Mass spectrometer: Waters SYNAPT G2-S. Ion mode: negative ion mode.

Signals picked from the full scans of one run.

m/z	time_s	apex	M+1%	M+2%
104.954	586	6.7e2	-	-
264.856	586	5.6e2	-	-
698.780	586	5.5e2	-	-
100.925	586	5.5e2	-	-
762.760	586	4.9e2	-	-
756.743	586	3.3e2	-	-
348.817	586	3.2e2	-	-
752.734	586	3.0e2	-	-
706.805	586	2.9e2	-	-
642.769	586	2.7e2	-	-
384.769	586	2.1e2	-	-
800.712	586	2.0e2	-	-
648.768	586	2.0e2	-	-
364.878	586	1.9e2	-	-
275.027	586	1.7e2	-	-
238.835	590	1.9e3	-	-
306.822	590	1.1e3	28	-
206.898	590	1.1e3	-	-
426.832	590	8.3e2	-	-
594.841	590	6.0e2	-	-
510.792	590	5.8e2	-	-
578.778	590	4.8e2	-	-
246.038	590	4.0e2	-	-
528.852	590	4.0e2	-	-
544.826	590	3.6e2	-	-
766.774	590	3.4e2	-	-
416.805	590	3.1e2	-	-
353.200	590	2.8e2	-	-
232.925	590	2.4e2	-	-
596.840	590	2.4e2	-	-
800.730	590	2.1e2	-	-
159.892	590	2.1e2	-	-
806.656	590	2.0e2	-	-
431.191	594	1.7e3	-	-
433.188	594	6.7e2	-	-
798.710	594	5.8e2	-	-
646.767	594	5.7e2	-	-
312.837	594	5.7e2	-	-
154.948	594	5.7e2	-	-
416.870	594	5.3e2	-	-
782.741	594	4.7e2	-	-
296.890	594	4.3e2	-	-
542.828	594	4.2e2	-	-
662.742	594	3.9e2	-	-
307.823	594	3.6e2	-	-
594.753	594	3.5e2	-	-
238.814	594	3.4e2	-	-
568.751	594	3.3e2	-	-
728.725	594	3.1e2	-	-
236.841	594	3.0e2	-	-
222.871	594	2.6e2	-	-
396.888	594	2.6e2	-	-
178.051	599	1.2e3	-	-
222.840	599	9.4e2	-	-
494.820	599	7.9e2	-	-
628.787	599	4.3e2	-	-
390.783	599	4.0e2	-	-
142.928	599	4.0e2	-	-
374.810	599	3.9e2	-	-
730.725	599	3.8e2	-	-
830.658	599	3.5e2	-	-
236.961	599	3.4e2	-	-
134.061	599	3.4e2	-	-
788.684	599	3.2e2	-	-
840.694	599	3.1e2	-	-
198.864	599	2.9e2	-	-
400.831	599	2.7e2	-	-
239.835	602	6.4e2	-	-
652.783	602	5.0e2	-	-
820.713	602	3.5e2	-	-
834.749	602	2.9e2	-	-
284.841	602	2.8e2	-	-
228.901	602	2.6e2	-	-
538.886	602	2.4e2	-	-
322.796	602	2.3e2	-	-
379.266	602	2.2e2	-	-
337.205	606	1.5e3	21	-
442.804	606	4.3e2	-	-
584.804	606	3.4e2	-	-
264.966	606	3.2e2	-	-
280.898	610	5.7e2	-	-
201.859	610	5.3e2	-	-
808.829	610	4.1e2	-	-
250.142	610	2.4e2	-	-
212.911	614	9.4e2	-	-
348.884	614	6.6e2	-	-
374.813	614	5.6e2	-	-
500.831	614	2.8e2	-	-
360.974	614	2.8e2	-	-
580.783	614	2.7e2	-	-
343.873	614	2.1e2	-	-
600.782	614	1.6e2	-	-
101.934	618	1.3e3	-	-
141.924	618	6.7e2	-	-
312.834	618	4.7e2	-	-
328.809	618	4.2e2	-	-
798.723	618	3.4e2	-	-
526.761	618	3.2e2	-	-
720.697	618	2.8e2	-	-
223.841	618	2.7e2	-	-
478.841	618	2.7e2	-	-
796.703	618	2.4e2	-	-
338.869	618	2.3e2	-	-
207.898	618	1.7e2	-	-
421.224	618	1.5e2	-	-
824.813	622	5.6e2	-	-
736.767	622	1.8e2	-	-
128.928	627	1.0e3	-	-
333.135	627	1.0e3	-	-
365.139	627	4.9e2	-	-
432.849	627	4.3e2	-	-
442.808	627	3.8e2	-	-
758.808	627	2.2e2	-	-
586.807	627	2.0e2	-	-
318.952	627	1.7e2	-	-
636.814	630	1.2e3	-	-
782.744	630	4.2e2	-	-
448.823	630	2.1e2	-	-
263.104	630	1.7e2	-	-
146.923	634	3.4e2	-	-
295.158	634	3.3e2	-	-
664.823	634	1.9e2	-	-
668.773	638	3.4e2	-	-
294.182	638	2.1e2	-	-
834.761	638	1.4e2	-	-
678.800	642	6.9e2	-	-
736.742	642	4.6e2	-	-
814.689	642	3.1e2	-	-
832.739	642	2.6e2	-	-
350.893	642	2.2e2	-	-
698.772	642	2.1e2	-	-
646.769	642	2.1e2	-	-
168.988	642	2.1e2	-	-
145.924	647	6.8e2	-	-
654.793	647	3.8e2	-	-
694.765	647	3.3e2	-	-
250.143	647	2.7e2	-	-
416.879	650	1.4e3	-	-
730.728	650	3.9e2	-	-
838.692	650	2.7e2	-	-
840.690	650	2.6e2	-	-
101.941	650	2.0e2	-	-
542.826	655	7.0e2	-	-
740.844	655	6.2e2	-	-
848.720	655	4.1e2	-	-
773.791	655	2.4e2	-	-
182.949	655	1.8e2	-	-
815.773	655	1.7e2	-	-
521.912	655	1.5e2	-	-
166.955	655	1.5e2	-	-
812.678	655	1.3e2	-	-
312.863	658	2.8e2	-	-
770.706	658	2.2e2	-	-
191.056	658	1.4e2	-	-
841.772	658	1.4e2	-	-
596.839	662	3.0e2	-	-
830.760	662	2.8e2	-	-
225.957	662	1.6e2	-	-
264.855	662	1.4e2	-	-
526.854	666	6.8e2	-	-
432.845	666	6.0e2	-	-
816.767	666	3.4e2	-	-
233.971	666	2.7e2	-	-
796.755	666	2.3e2	-	-
263.960	666	2.2e2	-	-
844.715	666	2.2e2	-	-
172.957	666	2.0e2	-	-
197.964	666	1.5e2	-	-
570.831	670	5.8e2	-	-
622.841	670	4.4e2	-	-
154.947	670	4.3e2	-	-
385.937	670	3.3e2	-	-
233.155	670	2.2e2	-	-
732.813	670	1.9e2	-	-
700.721	670	1.6e2	-	-
558.796	675	5.0e2	-	-
137.893	675	2.0e2	-	-
805.743	675	2.0e2	-	-
309.152	675	1.6e2	-	-
816.723	675	1.3e2	-	-
470.896	678	4.2e2	-	-
220.955	678	3.4e2	-	-
606.870	678	2.2e2	-	-
652.789	683	9.0e2	26	-
822.705	683	3.7e2	-	-
621.845	683	3.2e2	-	-
341.194	683	2.9e2	-	-
776.716	683	1.9e2	-	-
824.793	686	4.0e2	-	-
422.827	686	2.6e2	-	-
780.748	686	2.2e2	-	-
374.815	686	2.0e2	-	-
225.054	686	1.8e2	-	-
213.037	686	1.6e2	-	-
364.871	690	3.7e2	-	-
407.184	690	3.4e2	-	-
754.734	690	3.1e2	-	-
296.872	690	3.0e2	-	-
798.704	690	2.8e2	-	-
518.818	690	2.7e2	-	-
299.149	690	2.5e2	-	-
684.745	690	2.4e2	-	-
197.067	690	2.4e2	-	-
341.204	690	2.2e2	-	-
825.732	690	1.9e2	-	-
209.079	694	4.4e2	-	-
365.140	694	3.6e2	-	-
137.025	694	3.5e2	-	-
250.145	694	2.8e2	-	-
736.738	694	2.7e2	-	-
562.799	694	2.1e2	-	-
234.971	694	1.9e2	-	-
157.012	698	9.5e2	-	-
804.746	698	6.7e2	-	-
722.778	698	4.7e2	-	-
490.813	698	4.1e2	-	-
142.996	698	2.7e2	-	-
814.685	698	2.6e2	-	-
831.746	698	2.5e2	-	-
822.762	698	2.4e2	-	-
836.751	698	1.8e2	-	-
742.703	698	1.7e2	-	-
814.774	703	5.7e2	44	-
324.889	703	4.1e2	-	-
670.765	703	3.1e2	-	-
798.756	703	2.5e2	-	-
810.759	703	1.9e2	-	-
737.756	703	1.8e2	-	-
213.015	706	6.8e2	-	-
489.275	706	4.0e2	-	-
236.960	706	2.5e2	-	-
501.843	706	2.0e2	-	-
128.959	711	4.5e2	-	-
848.725	711	3.7e2	-	-
600.770	711	3.1e2	-	-
710.740	711	2.8e2	-	-
381.231	714	8.4e2	35	-
798.800	714	3.4e2	-	-
798.715	714	3.1e2	-	-
644.760	714	2.5e2	-	-
605.874	714	2.1e2	-	-
844.746	714	1.7e2	-	-
350.893	718	3.9e2	-	-
224.079	718	2.0e2	-	-
673.857	718	1.9e2	-	-
190.928	718	1.9e2	-	-
821.735	718	1.7e2	-	-
225.957	718	1.6e2	-	-
835.726	718	1.6e2	-	-
770.698	718	1.5e2	-	-
780.773	718	1.4e2	-	-
668.755	722	3.3e2	-	-
670.769	722	2.9e2	-	-
806.786	722	2.3e2	-	-
233.972	726	2.6e2	-	-
742.701	726	2.2e2	-	-
224.999	726	2.2e2	-	-
784.749	726	1.4e2	-	-
516.814	731	5.7e2	-	-
279.163	731	5.6e2	-	-
196.024	731	3.0e2	-	-
453.925	731	2.9e2	-	-
118.928	731	2.5e2	-	-
408.850	734	2.8e2	-	-
847.720	734	2.7e2	-	-
822.756	734	1.9e2	-	-
646.763	734	1.9e2	-	-
838.731	734	1.7e2	-	-
521.911	734	1.6e2	-	-
154.947	739	3.1e2	-	-
142.996	739	2.9e2	-	-
294.180	739	2.2e2	-	-
228.902	739	1.9e2	-	-
101.941	739	1.6e2	-	-
389.159	742	5.2e2	-	-
402.904	742	4.8e2	-	-
448.828	742	4.2e2	-	-
470.899	742	3.6e2	-	-
311.201	742	2.4e2	-	-
341.003	742	2.3e2	-	-
810.688	742	2.1e2	-	-
137.892	742	2.1e2	-	-
766.761	742	2.0e2	-	-
721.774	742	1.7e2	-	-
206.898	742	1.3e2	-	-
827.780	746	2.0e2	-	-
800.735	746	1.9e2	-	-
172.958	746	1.8e2	-	-
239.067	750	5.0e2	-	-
806.729	750	4.1e2	-	-
187.097	750	3.1e2	-	-
340.864	750	2.4e2	-	-
146.922	750	1.7e2	-	-
714.741	750	1.5e2	-	-
825.723	750	1.4e2	-	-
448.834	754	3.7e2	-	-
182.921	754	3.0e2	-	-
360.974	754	2.7e2	-	-
244.976	754	2.2e2	-	-
796.752	754	2.0e2	-	-
646.855	754	1.8e2	-	-
185.007	754	1.6e2	-	-
534.794	754	1.3e2	-	-
364.867	759	4.6e2	-	-
194.906	759	3.7e2	-	-
491.358	759	3.1e2	-	-
644.755	759	2.9e2	-	-
847.733	759	2.3e2	-	-
836.682	759	2.2e2	-	-
136.892	762	1.6e3	-	-
558.805	762	4.2e2	-	-
151.013	762	3.2e2	-	-
538.877	762	3.0e2	-	-
265.950	762	2.8e2	-	-
263.961	762	2.2e2	-	-
128.960	767	6.1e2	-	-
209.079	767	5.4e2	-	-
738.750	767	4.0e2	-	-
250.144	767	4.0e2	-	-
754.730	767	3.7e2	-	-
600.780	767	3.6e2	-	-
836.692	767	3.6e2	-	-
353.212	767	2.4e2	-	-
282.905	767	2.3e2	-	-
576.775	767	1.8e2	-	-
181.991	767	1.8e2	-	-
516.819	770	5.9e2	-	-
830.754	770	5.0e2	-	-
180.924	770	4.6e2	-	-
187.008	774	5.6e2	-	-
292.986	774	5.2e2	-	-
196.025	774	3.7e2	-	-
791.733	774	2.9e2	-	-
356.160	774	2.4e2	-	-
479.076	774	2.0e2	-	-
281.923	774	1.6e2	-	-
279.163	778	1.3e3	-	-
586.802	778	4.0e2	-	-
138.019	778	3.9e2	-	-
265.938	778	3.4e2	-	-
172.992	782	2.3e2	-	-
532.795	782	2.3e2	-	-
702.720	782	1.7e2	-	-
321.210	787	1.2e3	21	-
280.908	787	8.1e2	-	-
183.012	787	5.6e2	-	-
376.947	787	3.2e2	-	-
311.202	787	2.5e2	-	-
179.055	787	2.1e2	-	-
425.258	790	6.7e2	-	-
135.895	790	5.6e2	-	-
125.929	790	4.4e2	-	-
307.195	790	3.4e2	-	-
838.735	790	2.8e2	-	-
500.842	795	1.9e3	-	-
736.752	795	1.5e3	-	-
293.179	795	1.4e3	-	-
584.803	795	1.3e3	-	-
432.856	795	1.1e3	-	-
196.947	795	9.3e2	-	-
836.762	795	7.5e2	-	-
621.846	795	7.5e2	-	-
469.899	795	7.1e2	-	-
668.766	795	6.9e2	-	-
254.905	795	6.3e2	-	-
502.842	795	6.3e2	-	-
712.747	795	5.7e2	-	-
351.221	795	5.6e2	-	-
642.760	795	5.4e2	-	-
738.755	795	5.2e2	-	-
822.715	795	5.2e2	-	-
266.933	795	5.1e2	-	-
822.758	795	4.8e2	69	-
574.772	795	4.4e2	-	-
835.767	795	4.2e2	-	-
333.939	795	3.5e2	-	-
780.778	795	3.4e2	-	-
560.799	795	3.3e2	-	-
256.902	795	3.1e2	-	-
599.092	795	3.0e2	-	-
830.749	798	1.6e3	39	-
390.880	798	1.2e3	-	-
778.737	798	1.2e3	-	-
690.829	798	1.2e3	-	-
129.976	798	9.7e2	-	-
764.759	798	9.1e2	-	-
626.788	798	8.8e2	-	-
816.773	798	8.8e2	-	-
474.840	798	8.2e2	-	-
820.713	798	8.2e2	-	-
628.787	798	8.1e2	-	-
848.721	798	7.4e2	-	-
558.800	798	6.6e2	-	-
696.773	798	6.3e2	-	-
710.750	798	6.3e2	-	-
418.882	798	6.2e2	-	-
654.790	798	5.8e2	-	-
544.823	798	5.7e2	-	-
338.865	798	5.6e2	-	-
815.774	798	5.0e2	-	-
